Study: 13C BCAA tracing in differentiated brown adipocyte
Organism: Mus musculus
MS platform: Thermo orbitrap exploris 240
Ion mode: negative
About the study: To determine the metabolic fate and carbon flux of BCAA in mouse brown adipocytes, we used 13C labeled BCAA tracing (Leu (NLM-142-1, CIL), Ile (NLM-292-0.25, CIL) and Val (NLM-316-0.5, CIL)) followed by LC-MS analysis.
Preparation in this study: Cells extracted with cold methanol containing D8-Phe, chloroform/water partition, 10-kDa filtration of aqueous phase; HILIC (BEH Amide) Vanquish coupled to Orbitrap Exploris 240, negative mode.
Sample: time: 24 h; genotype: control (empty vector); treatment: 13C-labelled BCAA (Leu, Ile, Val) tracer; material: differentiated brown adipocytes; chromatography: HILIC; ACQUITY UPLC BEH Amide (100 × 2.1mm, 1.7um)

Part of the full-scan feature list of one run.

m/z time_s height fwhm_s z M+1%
111.020 125 5.5e6 4 - -
223.111 125 2.5e6 10 - -
215.023 125 1.4e6 10 1 7
225.044 126 5.2e6 8 1 7
151.061 127 5.3e7 13 1 6
122.976 127 2.6e7 4 - -
91.040 127 6.2e6 4 1 3
195.079 127 5.8e6 18 1 8
121.030 127 4.5e6 5 - -
193.054 128 1.8e6 9 - -
75.009 128 1.4e6 8 - -
89.024 128 5.3e6 11 1 4
202.083 128 1.4e6 7 - -
179.035 129 1.9e7 11 1 10
255.233 129 2.5e6 18 1 18
140.986 129 1.8e6 7 - -
254.961 129 1.7e6 17 - -
121.030 130 1.5e7 4 - -
172.958 130 7.6e6 11 - -
227.067 131 2.0e7 16 1 11
165.056 131 1.2e7 12 1 10
112.986 131 1.4e6 24 - -
287.089 132 1.0e7 16 1 13
209.095 132 3.0e6 22 - -
121.030 133 2.0e7 10 1 8
170.997 135 4.8e7 4 1 3
87.009 135 1.3e6 31 - -
263.044 140 8.0e6 14 1 11
407.109 140 1.9e6 13 1 22
290.063 141 6.2e6 13 1 12
349.104 141 1.9e6 11 1 20
179.035 141 1.3e7 19 - -
112.988 141 3.7e6 20 - -
137.987 143 6.4e6 4 - -
122.976 144 1.5e7 14 - -
183.044 148 9.6e6 12 1 2
180.034 148 1.8e6 12 - -
182.040 148 1.2e6 11 - -
87.009 148 5.3e6 3 - -
112.988 149 4.1e6 21 1 16
